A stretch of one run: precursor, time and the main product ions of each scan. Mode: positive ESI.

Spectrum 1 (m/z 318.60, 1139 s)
strong (>30%): 312.371 312.366 312.356 312.329 312.324 312.319 311.164 251.044 232.079 232.073 215.020 186.218 164.918 161.097 161.090 155.107 135.040 109.101 109.096 98.987 98.982 98.979 95.085 81.068 67.055 67.053 57.069 57.067

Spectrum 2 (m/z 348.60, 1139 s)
strong (>30%): 324.331 324.323 324.318 210.108 210.102
medium (5-30%): 340.360 340.350 335.118 334.237 332.328 331.210 327.080 327.074 326.965 326.960 325.328 324.310 211.111 203.051 192.098 186.908 164.920 164.917 98.982 97.100 91.054 69.068 57.068

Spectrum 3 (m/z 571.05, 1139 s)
strong (>30%): 531.240 515.268 514.220
medium (5-30%): 557.313 555.300 548.231 547.235 547.222 533.241 532.250 531.269 517.271 516.278 515.217 342.797 326.821 306.848 180.892 164.917 133.085 89.058

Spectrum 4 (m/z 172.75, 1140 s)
strong (>30%): 79.052 67.053 55.053
medium (5-30%): 135.079 135.042 117.067 109.098 107.084 107.047 105.067 95.084 93.073 93.069 91.052 83.084 81.068 77.038 77.036 70.063 69.069 68.057 65.037 62.927 57.068 57.066 57.032 55.056 55.016

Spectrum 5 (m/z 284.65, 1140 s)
strong (>30%): 282.224 279.099 279.089 250.971 201.045 164.919 149.017 119.085 109.099 105.065 97.062 95.084 88.074 81.067 69.067 67.053 60.078 57.069 55.052
medium (5-30%): 134.096 133.099 93.066

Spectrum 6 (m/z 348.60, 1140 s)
strong (>30%): 324.336 324.328 324.323 210.110
medium (5-30%): 340.360 340.355 340.350 335.126 332.333 327.082 327.067 326.965 325.335 325.330 325.323 324.313 211.111 203.053 192.098 192.091 164.931 164.922 164.919 164.913 98.982 91.051 71.086 57.068

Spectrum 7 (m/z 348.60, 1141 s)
strong (>30%): 340.358 324.331 324.326 210.108 210.104
medium (5-30%): 340.366 332.328 328.083 327.080 327.074 327.069 326.965 326.960 325.335 325.325 192.104 192.098 192.095 186.918 186.910 164.931 164.928 164.920 164.917 98.982 71.082 69.068 57.068

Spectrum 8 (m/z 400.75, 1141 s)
strong (>30%): 283.263 164.922 164.919
medium (5-30%): 399.186 399.180 399.175 393.306 385.230 383.312 383.304 327.074 324.331 311.290 309.283 309.273 287.127 284.272 284.265 284.258 283.249 186.912 186.908 184.887 180.906 180.898 180.894 164.931 57.067

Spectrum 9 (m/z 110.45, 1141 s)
strong (>30%): 77.037 65.037 62.927 58.064 55.053
medium (5-30%): 103.956 93.043 91.054 81.068 80.972 79.053 79.049 69.067 69.042 67.053 66.035 66.033 64.926 59.071 57.033 55.056 53.038 51.024 51.022 50.014
weak (<5%): 70.063 66.030 57.068

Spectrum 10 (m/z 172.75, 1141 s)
strong (>30%): 91.052 79.053 67.053 55.053
medium (5-30%): 135.081 135.043 111.077 109.101 107.084 107.047 107.044 105.068 95.085 93.069 83.084 81.068 77.037 70.064 69.069 65.037 64.926 62.928 59.048 57.069 57.032 55.049 55.020 55.015

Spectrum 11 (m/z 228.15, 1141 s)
strong (>30%): 215.125 155.066 145.098 133.101 121.063 119.085 119.082 111.043 109.098 107.082 107.046 105.067 102.088 98.982 95.084 93.067 91.052 83.084 83.049 81.069 79.053 77.039 77.037 69.069 67.054 67.051 57.069 55.053

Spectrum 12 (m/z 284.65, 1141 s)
strong (>30%): 279.098 279.094 201.047 201.043 201.039 169.924 169.920 164.920 164.916 149.024 149.020 149.017 109.099 105.067 89.058 69.068 69.066 67.051 60.079 57.069 57.067
medium (5-30%): 279.082 121.098 119.083 93.069 83.085 81.069 69.070

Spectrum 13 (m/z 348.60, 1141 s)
strong (>30%): 324.325 210.118 210.106
medium (5-30%): 340.357 340.352 335.123 334.234 327.077 327.072 326.970 326.960 325.332 325.327 324.340 324.335 324.313 211.108 203.052 203.048 192.100 192.096 192.092 186.908 180.892 164.925 164.916 164.913 98.982

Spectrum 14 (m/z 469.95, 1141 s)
strong (>30%): 459.186 459.171 443.210 443.195 180.898 180.894 164.925 164.920 133.086 89.058
medium (5-30%): 463.298 459.159 457.329 455.314 448.263 444.375 444.215 444.203 443.222 443.216 443.204 443.183 441.288 435.260 184.888 180.888 133.081 89.061

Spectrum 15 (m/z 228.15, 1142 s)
strong (>30%): 224.126 215.125 215.121 133.099 131.081 121.064 120.053 119.085 107.049 107.046 105.070 95.085 95.082 93.071 93.069 91.054 91.051 88.075 83.048 81.068 79.056 79.052 79.049 77.040 77.037 67.052 57.069 55.053

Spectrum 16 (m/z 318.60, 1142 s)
strong (>30%): 314.344 313.367 313.359 313.324 312.366 312.361 312.356 312.329 312.324 312.314 232.075 204.080 186.913 186.221 164.922 161.099 161.095 155.105 154.122 152.057 135.042 135.038 109.101 109.096 105.034 98.983 67.054 57.068

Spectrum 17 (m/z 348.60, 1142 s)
strong (>30%): 324.325 210.110 210.106
medium (5-30%): 343.225 340.357 340.352 336.252 335.130 335.123 327.082 327.074 326.967 325.327 325.320 324.330 324.313 211.114 211.108 203.050 192.102 192.096 186.908 164.925 164.918 98.986 98.982 81.067 73.046

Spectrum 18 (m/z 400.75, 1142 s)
strong (>30%): 324.328 283.269 283.262 164.925 164.922 164.918 164.913
medium (5-30%): 399.185 399.180 399.174 399.169 385.235 383.314 383.306 383.191 372.334 327.074 311.295 309.282 297.279 284.265 284.260 186.910 180.892 149.019 89.059 73.046 57.067

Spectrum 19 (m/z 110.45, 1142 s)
strong (>30%): 91.052 79.052 77.037 67.053 65.038 62.928 59.072 58.064 55.052
medium (5-30%): 96.077 93.044 93.042 86.094 81.068 80.972 77.042 69.069 69.067 69.042 65.036 64.928 64.926 57.068 55.016 53.038 51.022
weak (<5%): 81.073 66.034

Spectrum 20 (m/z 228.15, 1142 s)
strong (>30%): 224.127 224.122 215.127 215.119 165.054 165.050 155.074 133.099 119.083 107.047 105.068 105.065 95.085 95.082 93.069 93.066 91.051 81.069 81.065 79.054 79.052 77.037 71.083 69.069 67.053 57.071 57.068 55.052

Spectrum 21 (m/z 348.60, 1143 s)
strong (>30%): 324.326 324.320 210.110 210.106
medium (5-30%): 340.360 340.355 332.328 327.077 327.072 326.963 325.327 325.322 324.343 211.112 203.053 192.104 192.100 192.096 192.091 164.924 164.918 164.915 98.986 98.983 98.979 83.085 58.064 57.068

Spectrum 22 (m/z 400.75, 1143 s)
strong (>30%): 283.272 283.265 283.255 180.896 164.926 164.918 164.915
medium (5-30%): 399.188 399.177 385.293 383.304 372.348 372.343 369.121 327.074 324.331 324.323 311.290 306.855 287.120 284.275 284.268 186.912 186.906 184.890 180.902 180.890 69.069

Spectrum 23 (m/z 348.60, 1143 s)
strong (>30%): 324.333 324.328 324.323 210.110 210.106
medium (5-30%): 340.363 340.355 340.350 337.231 335.126 332.330 327.079 327.074 326.965 325.332 211.110 203.053 203.049 192.100 192.093 186.910 164.927 164.920 164.917 98.982 73.044 57.069 55.052

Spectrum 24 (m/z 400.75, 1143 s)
strong (>30%): 283.263 283.258 164.929 164.924 164.918
medium (5-30%): 399.186 399.180 399.169 385.235 385.227 385.178 383.320 383.312 372.346 327.077 324.323 311.298 287.124 284.270 284.265 284.263 186.910 184.885 184.881 180.900 180.892 142.935 133.083

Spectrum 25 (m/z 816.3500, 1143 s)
strong (>30%): 709.453 693.473 689.531 689.512 688.532 649.460 649.439 644.490 503.302 459.280 177.110 133.085 89.055
medium (5-30%): 710.448 694.487 693.514 666.431 665.413 645.513 504.313 89.062

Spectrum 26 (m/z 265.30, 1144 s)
strong (>30%): 257.266 256.298 256.278 256.271 256.262 256.256 57.068
medium (5-30%): 257.270 256.292 256.287 255.171 144.175 133.098 119.083 119.080 109.096 105.068 102.094 102.087 95.088 93.066 88.074 81.068 71.085 71.082 69.068 67.052 55.052

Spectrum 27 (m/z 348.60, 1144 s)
strong (>30%): 324.328 324.321 210.114 210.108
medium (5-30%): 340.371 340.363 340.358 340.350 335.126 332.325 331.210 327.082 327.072 326.968 326.963 325.333 325.327 211.113 203.053 203.049 192.102 192.096 164.926 164.920 164.917 119.083 98.983 81.067

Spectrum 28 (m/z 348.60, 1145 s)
strong (>30%): 324.331 324.326 210.110 210.106 192.096 164.918
medium (5-30%): 340.363 340.358 340.347 335.126 332.333 332.328 330.337 328.966 327.074 326.970 326.953 325.330 325.325 325.317 324.338 211.110 210.100 203.053 186.910 98.982 69.069 58.062

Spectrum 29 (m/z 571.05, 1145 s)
strong (>30%): 559.300 559.284 531.239 515.268 514.223 164.917
medium (5-30%): 560.300 548.230 547.215 547.196 533.231 532.253 519.188 326.815 306.855 180.889 164.927

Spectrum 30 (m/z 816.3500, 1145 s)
strong (>30%): 709.453 709.431 694.483 693.477 688.521 665.420 649.457 644.497 177.112 133.083 89.059
medium (5-30%): 732.555 689.516 666.423 650.455 503.312 503.296 459.292 459.274 221.138

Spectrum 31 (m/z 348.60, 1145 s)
strong (>30%): 324.328 324.323 324.318 210.108
medium (5-30%): 340.358 340.350 335.123 335.118 331.213 329.244 327.075 327.069 326.963 325.330 324.341 304.259 211.109 203.053 203.049 192.100 192.097 164.920 98.985 98.982 91.052 89.058 73.044 57.067

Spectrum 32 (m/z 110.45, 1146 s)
strong (>30%): 91.052 77.037 67.053 62.928 59.072 58.064
medium (5-30%): 93.043 81.068 80.973 80.971 79.052 69.068 69.044 66.033 65.037 64.929 64.926 62.962 55.053 55.016 53.037 51.021 50.014
weak (<5%): 103.953 83.084 80.047 77.032 55.018

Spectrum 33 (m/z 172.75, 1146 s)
strong (>30%): 67.053 55.053
medium (5-30%): 135.078 135.042 132.099 109.102 109.099 107.084 107.048 105.067 95.084 93.067 91.052 88.074 83.085 81.069 79.053 77.037 70.062 69.069 65.037 64.925 62.927 58.063 57.069 57.032 55.017 53.038

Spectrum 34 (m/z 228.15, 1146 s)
strong (>30%): 215.125 173.081 155.068 121.060 119.083 111.042 107.082 107.048 107.045 105.070 105.067 95.085 95.082 93.069 93.065 91.054 91.051 83.047 81.069 79.052 77.037 77.034 69.068 67.054 67.052 58.062 57.068 55.051

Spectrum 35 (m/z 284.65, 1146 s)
strong (>30%): 279.094 279.085 266.998 250.969 201.047 201.039 171.919 171.912 169.926 169.921 164.919 149.024 149.021 109.098 95.084 95.080 83.085 83.082 81.067 71.087 71.082 69.072 69.066 67.053 60.079 57.070 57.067 55.052

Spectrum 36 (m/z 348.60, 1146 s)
strong (>30%): 324.338 324.331 324.323 324.318 210.112 210.108 192.098 164.917
medium (5-30%): 340.360 340.355 332.323 328.088 327.085 327.080 327.069 326.973 326.968 326.963 325.325 304.264 203.053 203.049 186.914 184.887 164.924 98.982 91.054 57.068

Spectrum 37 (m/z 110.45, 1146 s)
strong (>30%): 62.927 59.072 58.064
medium (5-30%): 103.955 93.043 91.054 91.051 81.068 80.973 79.052 77.038 77.036 69.069 69.067 69.044 67.053 65.037 64.926 64.924 55.052 55.017 53.037 51.022
weak (<5%): 108.065 80.049 66.031 62.962 57.033

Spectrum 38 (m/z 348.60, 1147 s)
strong (>30%): 324.328 324.321 210.110
medium (5-30%): 340.358 340.353 340.347 332.328 327.085 327.080 327.074 327.064 326.970 326.958 325.328 324.336 304.259 211.111 203.053 203.049 192.104 192.096 186.912 186.906 184.889 164.924 164.913 98.983 57.069

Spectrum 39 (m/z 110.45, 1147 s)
strong (>30%): 91.052 77.037 62.928 58.064
medium (5-30%): 93.044 81.069 80.973 80.971 79.053 69.068 67.053 66.033 65.037 64.926 59.072 55.052 55.017 53.037 51.022
weak (<5%): 103.953 86.094 80.047 70.066 69.045 66.036 66.030 57.068 50.013

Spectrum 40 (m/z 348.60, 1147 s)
strong (>30%): 324.331 324.326 210.108 203.051 164.920 98.983
medium (5-30%): 343.215 340.360 340.350 330.340 327.087 327.082 327.069 325.330 324.343 211.111 194.116 194.112 192.102 192.095 186.914 164.929 164.924 164.917 149.024 89.057 57.070 57.068

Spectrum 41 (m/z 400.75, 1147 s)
strong (>30%): 283.263 180.891 164.917
medium (5-30%): 399.172 396.358 385.238 383.323 383.309 383.208 372.351 327.077 324.331 311.293 297.282 284.268 210.108 186.914 184.883 109.098 89.058 57.068

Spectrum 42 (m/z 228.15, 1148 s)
strong (>30%): 215.123 207.031 165.052 133.099 120.056 120.052 119.085 119.048 109.099 107.049 105.070 105.065 93.070 93.066 91.054 81.068 79.053 79.051 77.040 77.038 77.035 69.069 67.052 58.064 57.069 57.067 55.054 55.052

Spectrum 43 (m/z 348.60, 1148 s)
strong (>30%): 324.323 210.110 98.982
medium (5-30%): 340.357 335.120 332.328 328.075 327.077 326.965 325.335 325.322 304.257 211.116 203.048 192.100 186.906 164.917 91.054 57.068

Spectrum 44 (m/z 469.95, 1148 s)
strong (>30%): 459.180 458.353 457.350 455.308 443.201 164.917 133.085 89.058
medium (5-30%): 460.183 441.294 306.848 186.910 184.890 180.898 180.887 177.115

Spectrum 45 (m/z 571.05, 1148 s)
strong (>30%): 560.286 559.297
medium (5-30%): 561.294 547.221 533.247 532.246 531.242 515.267 514.216 306.848 180.894 164.918 133.085

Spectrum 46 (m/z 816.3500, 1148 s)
strong (>30%): 710.459 709.445 693.477 688.539 688.517 666.427 665.420 650.451 649.467 649.442 644.490 503.302 459.277 177.113 177.106 133.085 89.057
medium (5-30%): 711.398 709.464 694.475 689.531 645.499 645.484

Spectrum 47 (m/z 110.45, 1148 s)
strong (>30%): 62.927 58.064
medium (5-30%): 103.953 93.043 91.052 81.068 80.972 79.053 77.038 77.035 69.043 67.053 66.033 65.037 64.925 59.073 57.068 55.054 55.052 53.038 51.024 51.022
weak (<5%): 98.983 69.070 69.068 69.041 57.031 55.017

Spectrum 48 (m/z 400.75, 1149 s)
strong (>30%): 283.267 283.262 164.924 164.918 164.915
medium (5-30%): 399.183 399.169 385.235 375.255 375.249 372.348 372.343 327.077 324.320 311.295 297.284 287.127 284.270 284.265 284.258 186.915 186.910 180.898 180.894 180.889 164.933 89.058 89.055

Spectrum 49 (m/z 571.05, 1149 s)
strong (>30%): 560.293 559.283
medium (5-30%): 561.290 547.218 532.233 531.255 531.229 515.264 415.244 371.225 327.206 221.137 180.889 177.112 164.920 133.083

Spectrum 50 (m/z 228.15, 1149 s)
strong (>30%): 215.127 215.123 155.072 155.068 121.063 111.043 111.040 107.047 105.071 105.067 95.084 93.070 93.067 91.052 88.075 81.070 81.068 79.054 79.051 77.038 71.084 69.070 69.068 67.053 58.063 57.067 55.054 55.052

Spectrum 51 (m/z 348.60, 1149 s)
strong (>30%): 324.336 324.330 324.325 210.112 210.108 98.982
medium (5-30%): 340.360 340.350 335.128 335.123 327.084 327.077 326.970 326.963 325.327 324.315 211.112 203.057 192.102 192.098 192.094 186.912 164.926 164.918 133.083 98.979 57.071 57.068

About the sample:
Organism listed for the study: Water
Study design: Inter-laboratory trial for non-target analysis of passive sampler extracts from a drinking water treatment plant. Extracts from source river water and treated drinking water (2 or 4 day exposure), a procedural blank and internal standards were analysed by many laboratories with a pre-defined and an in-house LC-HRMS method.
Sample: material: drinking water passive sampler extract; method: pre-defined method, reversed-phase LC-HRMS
